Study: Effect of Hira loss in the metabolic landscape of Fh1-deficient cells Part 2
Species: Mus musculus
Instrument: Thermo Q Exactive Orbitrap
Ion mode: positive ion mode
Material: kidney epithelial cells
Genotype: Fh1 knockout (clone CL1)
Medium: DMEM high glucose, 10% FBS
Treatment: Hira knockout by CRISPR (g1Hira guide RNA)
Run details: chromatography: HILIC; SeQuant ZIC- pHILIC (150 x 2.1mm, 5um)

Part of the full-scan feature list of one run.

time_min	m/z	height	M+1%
10.04	313.175	2.8e5	-
10.04	349.153	2.7e5	-
10.04	344.228	2.6e5	-
10.04	212.112	2.5e5	-
10.04	404.187	2.5e5	-
10.04	233.113	2.3e5	-
10.04	344.034	2.2e5	-
10.04	195.122	2.1e5	-
10.04	347.170	2.0e5	-
10.04	212.076	1.9e5	-
10.04	139.015	1.9e5	-
10.04	346.031	1.9e5	-
10.04	121.069	1.7e5	-
10.04	257.023	1.7e5	-
10.04	365.206	1.6e5	-
10.04	213.122	1.5e5	-
10.04	191.111	1.5e5	-
10.04	117.066	1.4e5	-
10.04	151.054	1.3e5	-
10.04	115.095	1.3e5	-
10.06	217.129	1.0e6	-
10.06	212.087	7.5e5	-
10.06	156.083	6.2e5	-
10.06	144.982	5.5e5	-
10.06	141.113	5.1e5	-
10.06	276.195	4.2e5	-
10.06	166.086	3.0e5	-
10.06	235.080	2.9e5	-
10.06	382.200	2.5e5	-
10.06	212.010	2.4e5	-
10.06	156.023	1.9e5	-
10.06	93.045	1.5e5	-
10.06	256.166	1.3e5	-
10.06	394.189	1.3e5	-
10.08	315.158	9.7e5	13
10.08	241.154	5.2e5	-
10.08	136.062	4.8e5	-
10.08	123.055	2.6e5	-
10.08	105.074	2.5e5	-
10.08	231.097	2.0e5	-
10.08	212.178	2.0e5	-
10.08	131.107	1.9e5	-
10.08	153.991	1.8e5	-
10.08	127.087	1.7e5	-
10.08	224.128	1.7e5	-
10.08	99.055	1.6e5	-
10.08	117.091	1.4e5	-
10.08	158.083	1.3e5	-
10.11	178.059	1.2e6	-
10.11	212.106	7.7e5	-
10.11	309.129	5.8e5	-
10.11	400.244	4.9e5	-
10.11	212.109	3.4e5	-
10.11	212.064	3.3e5	-
10.11	212.078	3.3e5	-
10.11	298.096	3.0e5	-
10.11	305.251	3.0e5	-
10.11	157.097	2.3e5	-
10.11	288.253	2.3e5	-
10.11	156.098	2.2e5	-
10.11	128.071	2.1e5	-
10.11	156.086	2.1e5	-
10.11	257.090	2.1e5	-
10.11	160.097	1.9e5	-
10.11	212.124	1.9e5	-
10.11	425.178	1.7e5	-
10.11	283.122	1.5e5	-
10.11	246.079	1.5e5	-
10.11	116.107	1.4e5	-
10.11	109.076	1.4e5	-
10.11	389.104	1.3e5	-
10.13	215.094	3.8e5	-
10.13	335.094	3.3e5	-
10.13	257.149	3.0e5	-
10.13	383.217	2.9e5	-
10.13	391.284	2.8e5	-
10.13	112.087	2.8e5	-
10.13	111.067	2.3e5	-
10.13	212.059	2.1e5	-
10.13	546.182	2.0e5	-
10.13	332.185	1.6e5	-
10.13	560.205	1.4e5	-
10.13	216.066	1.3e5	-
10.13	361.222	1.3e5	-
10.15	445.165	8.5e5	18
10.15	172.116	7.5e5	-
10.15	250.051	6.8e5	-
10.15	189.123	4.2e5	-
10.15	149.023	3.8e5	-
10.15	270.148	3.1e5	-
10.15	146.980	2.7e5	-
10.15	163.053	2.7e5	-
10.15	196.080	2.7e5	-
10.15	236.073	2.5e5	-
10.15	424.186	2.5e5	-
10.15	656.251	2.5e5	-
10.15	100.112	2.3e5	-
10.15	212.181	2.3e5	-
10.15	200.172	2.2e5	-
10.15	212.012	1.9e5	-
